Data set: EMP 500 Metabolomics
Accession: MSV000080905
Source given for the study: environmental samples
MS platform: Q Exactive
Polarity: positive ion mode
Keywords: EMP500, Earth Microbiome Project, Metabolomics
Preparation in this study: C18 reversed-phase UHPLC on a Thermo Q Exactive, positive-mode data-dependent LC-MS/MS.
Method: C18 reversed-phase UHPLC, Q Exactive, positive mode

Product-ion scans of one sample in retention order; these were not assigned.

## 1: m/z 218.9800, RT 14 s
m/z | intensity
:-: | :-:
134.999 | 2
162.994 | 3
172.978 | 2
182.962 | 1
190.989 | 17
191.989 | 2
200.973 | 11
201.974 | 1
212.950 | 1
218.984 | 100

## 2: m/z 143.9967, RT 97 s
m/z | intensity
:-: | :-:
56.965 | 6
70.013 | 4
79.018 | 27
84.960 | 100
88.023 | 17
99.044 | 10
102.970 | 26
120.024 | 5
120.981 | 11
122.019 | 26

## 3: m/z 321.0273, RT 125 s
m/z | intensity
:-: | :-:
84.960 | 38
214.987 | 33
222.020 | 15
237.043 | 14
239.059 | 100
253.045 | 26
257.069 | 31
271.055 | 32
293.032 | 13
311.043 | 9

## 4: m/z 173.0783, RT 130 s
m/z | intensity
:-: | :-:
86.096 | 10
90.903 | 17
99.003 | 10
122.019 | 61
131.930 | 16
132.004 | 22
148.977 | 10
149.940 | 47
150.014 | 100
173.078 | 55

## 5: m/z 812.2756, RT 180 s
m/z | intensity
:-: | :-:
137.060 | 100
153.055 | 24
205.086 | 8
233.081 | 18
277.085 | 8
295.095 | 10
327.122 | 16
337.107 | 16
355.118 | 11
373.128 | 26

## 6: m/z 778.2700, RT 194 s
m/z | intensity
:-: | :-:
137.060 | 100
153.055 | 53
189.091 | 14
205.086 | 13
233.081 | 31
295.096 | 11
327.122 | 21
337.107 | 30
355.118 | 18
373.128 | 40

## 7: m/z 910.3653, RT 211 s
m/z | intensity
:-: | :-:
137.060 | 100
151.075 | 14
161.059 | 7
163.075 | 10
187.075 | 11
189.090 | 9
233.082 | 9
271.096 | 14
283.096 | 10
285.111 | 14

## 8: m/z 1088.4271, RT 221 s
m/z | intensity
:-: | :-:
131.049 | 11
137.060 | 100
163.077 | 8
175.076 | 10
177.054 | 23
181.050 | 5
189.090 | 16
233.081 | 9
337.106 | 5

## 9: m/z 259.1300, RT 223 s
m/z | intensity
:-: | :-:
61.968 | 40
71.047 | 39
75.044 | 49
80.948 | 100
98.099 | 55
149.074 | 47
151.174 | 50
241.003 | 47

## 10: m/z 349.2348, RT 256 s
m/z | intensity
:-: | :-:
71.063 | 1
80.948 | 6
82.945 | 1
162.966 | 1
237.844 | 1
290.106 | 1
349.235 | 100

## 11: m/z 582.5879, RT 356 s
m/z | intensity
:-: | :-:
60.045 | 41
80.948 | 8
281.295 | 33
282.278 | 100
296.293 | 16
299.305 | 26
312.324 | 15
314.305 | 17
537.535 | 19
582.586 | 7

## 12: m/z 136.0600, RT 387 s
m/z | intensity
:-: | :-:
95.060 | 2
136.062 | 100

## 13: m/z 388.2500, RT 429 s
m/z | intensity
:-: | :-:
64.978 | 7
80.948 | 7
89.060 | 100
133.086 | 81
177.113 | 19
184.889 | 52
236.084 | 5
252.877 | 20
363.911 | 5
371.229 | 30

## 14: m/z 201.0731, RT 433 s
m/z | intensity
:-: | :-:
60.034 | 1
66.032 | 1
69.939 | 1
90.977 | 14
128.143 | 5
160.100 | 1
160.832 | 1
161.094 | 2
177.807 | 1
201.073 | 100

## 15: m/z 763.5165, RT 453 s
m/z | intensity
:-: | :-:
59.061 | 42
60.045 | 11
101.071 | 100

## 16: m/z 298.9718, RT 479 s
m/z | intensity
:-: | :-:
87.044 | 10
90.977 | 30
162.998 | 100
184.889 | 25
230.986 | 6

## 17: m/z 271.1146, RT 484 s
m/z | intensity
:-: | :-:
90.977 | 4
135.003 | 27
162.998 | 12
184.889 | 2
203.132 | 2
225.110 | 3
230.140 | 5
231.124 | 4
260.024 | 2
271.115 | 100

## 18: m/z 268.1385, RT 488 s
m/z | intensity
:-: | :-:
73.029 | 15
89.060 | 4
90.977 | 100
132.987 | 7
158.964 | 23
195.123 | 5
